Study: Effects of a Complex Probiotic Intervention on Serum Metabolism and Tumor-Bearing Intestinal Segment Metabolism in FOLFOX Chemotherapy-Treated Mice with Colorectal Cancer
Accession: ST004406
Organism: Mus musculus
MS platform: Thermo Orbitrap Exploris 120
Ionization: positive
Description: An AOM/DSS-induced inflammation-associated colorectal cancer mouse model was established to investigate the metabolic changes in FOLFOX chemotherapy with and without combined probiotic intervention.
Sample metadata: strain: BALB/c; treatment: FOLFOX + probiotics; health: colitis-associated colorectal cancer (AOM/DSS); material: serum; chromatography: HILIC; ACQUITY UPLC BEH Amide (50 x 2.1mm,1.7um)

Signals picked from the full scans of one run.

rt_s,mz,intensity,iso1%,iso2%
182,474.784,4.4e5,-,-
182,708.694,4.1e5,-,-
182,683.883,4.0e5,-,-
182,454.833,3.9e5,-,-
182,1062.638,3.6e5,-,-
182,650.787,3.5e5,-,-
182,722.728,3.4e5,-,-
182,112.896,3.4e5,-,-
182,194.905,3.3e5,-,-
182,318.879,3.3e5,-,-
182,552.810,3.3e5,-,-
182,906.621,3.2e5,-,-
182,300.121,3.1e5,-,-
182,767.718,3.1e5,-,-
182,514.872,3.1e5,-,-
182,356.856,3.0e5,-,-
182,632.762,3.0e5,-,-
182,394.904,3.0e5,-,-
182,237.892,3.0e5,-,-
182,376.825,2.9e5,-,-
182,388.861,2.8e5,-,-
182,572.762,2.7e5,-,-
182,566.708,2.4e5,-,-
182,299.911,2.3e5,-,-
182,334.873,2.3e5,-,-
182,634.766,2.2e5,-,-
182,532.805,2.2e5,-,-
182,587.906,2.0e5,-,-
182,362.905,2.0e5,-,-
182,288.027,2.0e5,-,-
182,489.928,1.9e5,-,-
182,490.834,1.9e5,-,-
182,456.831,1.9e5,-,-
182,473.782,1.8e5,-,-
182,335.868,1.8e5,-,-
182,294.880,1.8e5,-,-
182,378.927,1.7e5,-,-
182,220.901,1.7e5,-,-
182,397.097,1.6e5,-,-
182,122.924,1.6e5,-,-
182,492.881,1.6e5,-,-
182,660.688,1.5e5,-,-
182,686.836,1.5e5,-,-
182,77.927,1.5e5,-,-
182,495.865,1.4e5,-,-
182,432.792,1.4e5,-,-
182,554.810,1.3e5,-,-
182,397.888,1.3e5,-,-
182,168.949,1.2e5,-,-
182,357.159,1.2e5,-,-
182,592.744,1.1e5,-,-
182,178.864,1.1e5,-,-
182,358.853,1.0e5,-,-
183,387.936,2.8e6,10,27
183,96.928,2.4e6,-,-
183,84.911,1.5e6,-,-
183,485.914,1.2e6,-,-
183,289.959,1.2e6,-,-
183,668.737,8.1e5,-,-
183,180.871,8.0e5,-,-
183,472.785,7.9e5,-,-
183,630.783,7.7e5,17,41
183,510.742,6.2e5,-,-
183,86.909,5.9e5,-,-
183,570.762,5.9e5,-,-
183,427.872,5.2e5,-,-
183,345.926,3.9e5,-,-
183,216.977,3.7e5,-,-
183,525.849,3.4e5,-,-
183,487.911,3.3e5,-,-
183,274.910,3.2e5,-,-
183,291.958,3.0e5,-,-
183,512.741,2.9e5,-,-
183,374.809,2.6e5,-,-
183,247.949,2.4e5,-,-
183,541.880,2.4e5,-,-
183,894.502,2.2e5,-,-
183,429.870,1.7e5,-,-
183,375.804,1.2e5,-,-
183,812.598,1.1e5,-,-
183,293.858,1.1e5,-,-
183,710.659,1.1e5,-,-
183,221.957,1.0e5,-,-
183,635.414,9.4e4,-,-
184,412.765,1.3e6,-,-
184,741.531,1.1e6,44,25
184,156.042,7.8e5,-,-
184,414.763,5.1e5,-,-
184,839.508,4.0e5,-,-
184,824.557,2.4e5,-,-
184,796.525,2.4e5,50,-
184,572.740,2.2e5,-,-
184,474.765,2.1e5,-,-
184,402.098,2.1e5,-,-
184,672.698,2.1e5,-,-
184,798.542,2.0e5,-,-
184,512.720,1.5e5,-,-
184,468.731,1.4e5,-,-
184,195.881,1.3e5,-,-
184,280.949,1.2e5,-,-
184,314.788,2.1e6,-,-
184,370.754,8.5e5,-,-
184,232.842,7.8e5,-,-
184,316.786,7.2e5,-,-
184,372.752,3.8e5,-,-
184,414.744,3.1e5,-,-
184,234.840,2.3e5,-,-
184,452.700,2.3e5,-,-
184,576.699,1.9e5,-,-
184,277.896,1.8e5,-,-
184,476.744,1.6e5,-,-
184,416.742,1.6e5,-,-
184,396.791,1.5e5,-,-
184,376.788,1.5e5,-,-
184,276.832,1.5e5,-,-
184,674.678,1.3e5,-,-
184,454.698,1.3e5,-,-
184,516.698,1.3e5,-,-
184,315.851,1.2e5,-,-
184,318.783,1.2e5,-,-
184,432.841,1.2e5,-,-
184,333.793,9.8e4,-,-
185,160.901,9.1e5,-,-
185,298.814,3.1e5,-,-
185,201.984,2.4e5,-,-
185,514.700,2.2e5,-,-
185,415.739,1.9e5,-,-
185,354.780,1.6e5,-,-
185,676.655,1.5e5,-,-
185,162.899,1.4e5,-,-
185,277.105,9.6e4,-,-
185,300.812,9.1e4,-,-
185,436.726,8.3e4,-,-
185,184.133,7.0e4,-,-
186,227.043,2.8e6,-,-
186,264.999,9.8e5,-,-
186,102.091,6.5e5,-,-
186,78.956,1.6e5,-,-
186,216.868,1.2e5,-,-
186,151.061,1.0e5,-,-
186,321.131,7.8e4,-,-
186,334.865,7.7e4,-,-
186,189.087,1.7e6,-,-
186,373.133,1.1e6,18,-
186,241.155,7.7e5,13,-
186,293.113,7.0e5,15,-
186,174.113,6.6e5,-,-
186,188.128,6.1e5,10,-
186,172.060,3.3e5,-,-
186,130.050,3.3e5,-,-
186,84.044,1.3e5,-,-
186,193.962,1.3e5,-,-
187,141.066,3.1e6,6,-
187,120.102,3.0e6,5,-
187,229.155,7.4e5,13,-
187,70.065,6.4e5,-,-
187,100.076,3.6e5,-,-
187,269.125,2.9e5,-,-
187,117.102,2.8e5,-,-
187,98.071,2.2e5,-,-
187,310.176,1.8e5,-,-
187,220.118,1.3e5,-,-
187,320.207,1.2e5,-,-
187,168.077,8.1e4,-,-
187,116.986,7.5e4,-,-
188,257.124,2.6e5,-,-
188,95.060,2.6e5,-,-
188,200.023,1.9e5,-,-
188,139.098,1.1e5,-,-
188,100.039,6.6e4,-,-
189,111.055,1.2e6,5,-
189,110.071,4.0e5,-,-
189,180.077,3.2e5,-,-
189,267.137,3.2e5,-,-
189,236.043,2.8e5,-,-
189,152.082,1.6e5,-,-
189,197.140,1.5e5,-,-
189,156.077,1.4e5,-,-
189,199.001,1.4e5,-,-
189,124.024,1.0e5,-,-
189,336.129,1.0e5,-,-
189,228.160,9.0e4,-,-
189,180.102,6.9e4,-,-
189,125.107,6.9e4,-,-
190,162.113,1.3e6,-,-
190,74.096,9.1e5,5,-
190,131.118,8.3e5,6,-
190,232.129,3.5e5,-,-
190,451.211,3.0e5,-,-
190,114.091,2.7e5,-,-
190,227.139,1.6e5,-,-
190,270.085,1.5e5,-,-
190,126.055,1.4e5,-,-
190,130.159,1.1e5,-,-
190,169.061,9.1e4,-,-
190,199.999,8.5e4,-,-
190,318.118,7.5e4,-,-
190,161.092,7.3e4,-,-
190,135.121,7.1e4,-,-
190,90.055,3.4e6,-,-
